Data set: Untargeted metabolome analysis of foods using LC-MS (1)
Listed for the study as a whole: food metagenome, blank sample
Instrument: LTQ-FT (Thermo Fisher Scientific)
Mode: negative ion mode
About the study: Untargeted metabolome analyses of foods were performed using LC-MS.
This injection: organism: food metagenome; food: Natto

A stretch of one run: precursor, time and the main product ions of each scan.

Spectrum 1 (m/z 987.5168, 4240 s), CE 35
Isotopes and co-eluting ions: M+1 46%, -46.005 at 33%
> 40 %: 882.600 883.776 944.551. 10–40 %: 618.558 734.467 924.414. ≤ 10 %: 813.098 942.677.

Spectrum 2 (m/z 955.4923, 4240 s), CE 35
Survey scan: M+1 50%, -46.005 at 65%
> 40 %: 912.589 939.281. 10–40 %: 525.517 572.601 615.534 725.072 795.256 895.712 913.551 927.258.

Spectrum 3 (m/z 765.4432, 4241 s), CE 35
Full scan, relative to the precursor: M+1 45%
> 40 %: 457.480 615.421. 10–40 %: 437.532 633.509. ≤ 10 %: 425.262 479.421 497.402 525.654 553.306.

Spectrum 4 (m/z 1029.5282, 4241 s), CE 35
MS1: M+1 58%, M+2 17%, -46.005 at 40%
> 40 %: 682.589 985.534 1011.482. 10–40 %: 470.350 687.771 712.626 742.404 767.345 795.358 820.554.

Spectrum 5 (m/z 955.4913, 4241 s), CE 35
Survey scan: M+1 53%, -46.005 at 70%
> 40 %: 893.574 910.913 911.629 936.593 937.507. 10–40 %: 437.510 728.094 840.273 895.500 925.165.

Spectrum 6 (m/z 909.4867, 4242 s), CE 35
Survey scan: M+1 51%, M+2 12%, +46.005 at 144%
> 40 %: 455.457 613.413 847.536 891.512. 10–40 %: 407.460 435.238 523.595 551.324 569.452 701.363.

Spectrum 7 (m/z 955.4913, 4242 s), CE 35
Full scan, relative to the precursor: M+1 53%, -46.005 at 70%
> 40 %: 911.452 912.670 925.366 929.523 938.714. 10–40 %: 700.277 840.363 900.623 926.352 934.068.

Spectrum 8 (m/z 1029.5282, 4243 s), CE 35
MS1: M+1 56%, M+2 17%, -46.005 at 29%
> 40 %: 683.708 687.517 909.697 943.140 984.614 1011.429. 10–40 %: 391.397 662.496 993.786 999.881.

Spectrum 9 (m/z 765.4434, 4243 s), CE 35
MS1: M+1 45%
> 40 %: 615.537. 10–40 %: 437.489 457.427. ≤ 10 %: 409.324 525.388 553.499 633.479.

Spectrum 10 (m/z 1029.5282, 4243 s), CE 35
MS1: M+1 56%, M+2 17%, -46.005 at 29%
> 40 %: 986.777. 10–40 %: 541.345 569.617 581.454 689.493 900.460 938.787 944.883 996.492 1011.438.

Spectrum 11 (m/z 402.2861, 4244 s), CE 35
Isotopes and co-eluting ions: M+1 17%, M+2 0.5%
> 40 %: 372.365. ≤ 10 %: 315.355 340.404 384.415.

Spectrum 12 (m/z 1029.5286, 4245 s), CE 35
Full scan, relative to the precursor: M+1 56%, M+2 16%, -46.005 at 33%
> 40 %: 568.390 687.557 688.627 984.618 985.614 1011.727. 10–40 %: 673.976 778.885 943.386 1007.548.

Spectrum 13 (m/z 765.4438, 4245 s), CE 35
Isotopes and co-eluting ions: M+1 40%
> 40 %: 615.531. 10–40 %: 437.469 457.430. ≤ 10 %: 525.608 553.179 571.569 614.512 633.647.

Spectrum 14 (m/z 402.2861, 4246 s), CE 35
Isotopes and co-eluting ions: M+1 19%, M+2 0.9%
> 40 %: 372.373. ≤ 10 %: 340.365 384.385.

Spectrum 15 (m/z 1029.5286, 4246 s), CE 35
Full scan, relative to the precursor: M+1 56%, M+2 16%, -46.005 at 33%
> 40 %: 1000.554 1012.528. 10–40 %: 329.403 689.402 735.262 737.815 899.370 910.790 986.419 990.162.

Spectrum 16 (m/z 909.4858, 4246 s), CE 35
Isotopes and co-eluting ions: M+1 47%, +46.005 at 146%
> 40 %: 455.394 613.453 614.566 891.441 892.472. 10–40 %: 435.356 523.421 701.369 847.434 848.542.

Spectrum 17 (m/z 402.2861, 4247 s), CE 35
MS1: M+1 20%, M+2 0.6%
> 40 %: 372.352. ≤ 10 %: 384.286.

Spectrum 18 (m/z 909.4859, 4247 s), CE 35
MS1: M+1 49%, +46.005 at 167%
> 40 %: 455.420 613.460 614.567 847.528 891.499 892.530. 10–40 %: 407.417 435.340 456.388 701.462.

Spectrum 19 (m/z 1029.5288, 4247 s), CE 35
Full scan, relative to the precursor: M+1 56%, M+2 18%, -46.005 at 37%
> 40 %: 986.707 1000.567 1012.592. 10–40 %: 569.384 727.352 910.341 914.636 944.958 985.990 994.159.

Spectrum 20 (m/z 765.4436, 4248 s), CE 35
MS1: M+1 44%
> 40 %: 457.400 615.443 616.545. 10–40 %: 437.426 458.414 553.490. ≤ 10 %: 438.327 497.545 499.429 634.602.

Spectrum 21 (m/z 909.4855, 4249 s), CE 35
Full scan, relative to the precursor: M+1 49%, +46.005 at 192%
> 40 %: 455.394 613.430 614.430 891.542 892.493. 10–40 %: 456.449 523.528 701.419 847.438 848.439.

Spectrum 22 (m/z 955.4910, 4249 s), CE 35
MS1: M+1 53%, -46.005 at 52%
> 40 %: 895.515 912.933 913.593 938.812 939.511. 10–40 %: 525.474 597.689 615.586 627.616 927.632.

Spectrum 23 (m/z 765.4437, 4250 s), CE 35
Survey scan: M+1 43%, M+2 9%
> 40 %: 457.426 615.587 616.547. 10–40 %: 437.481 438.502 458.484. ≤ 10 %: 409.382 634.395 722.627 748.584.

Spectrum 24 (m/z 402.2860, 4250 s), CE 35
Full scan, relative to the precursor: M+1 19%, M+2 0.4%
> 40 %: 372.406. 10–40 %: 373.336. ≤ 10 %: 384.322.

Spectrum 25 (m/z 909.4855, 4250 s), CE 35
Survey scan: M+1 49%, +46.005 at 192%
> 40 %: 614.444 892.459 893.462. 10–40 %: 455.440 456.518 524.574 613.481 615.469 702.480 848.569.

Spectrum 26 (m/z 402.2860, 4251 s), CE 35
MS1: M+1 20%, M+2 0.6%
> 40 %: 372.377. 10–40 %: 373.345. ≤ 10 %: 340.399 384.310.

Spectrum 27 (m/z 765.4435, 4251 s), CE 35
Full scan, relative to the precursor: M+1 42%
> 40 %: 457.395 615.485 616.566. 10–40 %: 437.397 458.502 553.416 633.418 634.346 748.369. ≤ 10 %: 704.466.

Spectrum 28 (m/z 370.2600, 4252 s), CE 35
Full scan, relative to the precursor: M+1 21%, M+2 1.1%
> 40 %: 340.308. ≤ 10 %: 308.376.

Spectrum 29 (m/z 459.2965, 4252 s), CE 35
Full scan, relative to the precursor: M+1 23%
> 40 %: 279.328 297.302 441.358. ≤ 10 %: 423.309.

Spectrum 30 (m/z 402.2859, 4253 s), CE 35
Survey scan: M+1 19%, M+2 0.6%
> 40 %: 372.391. 10–40 %: 373.346. ≤ 10 %: 384.306.
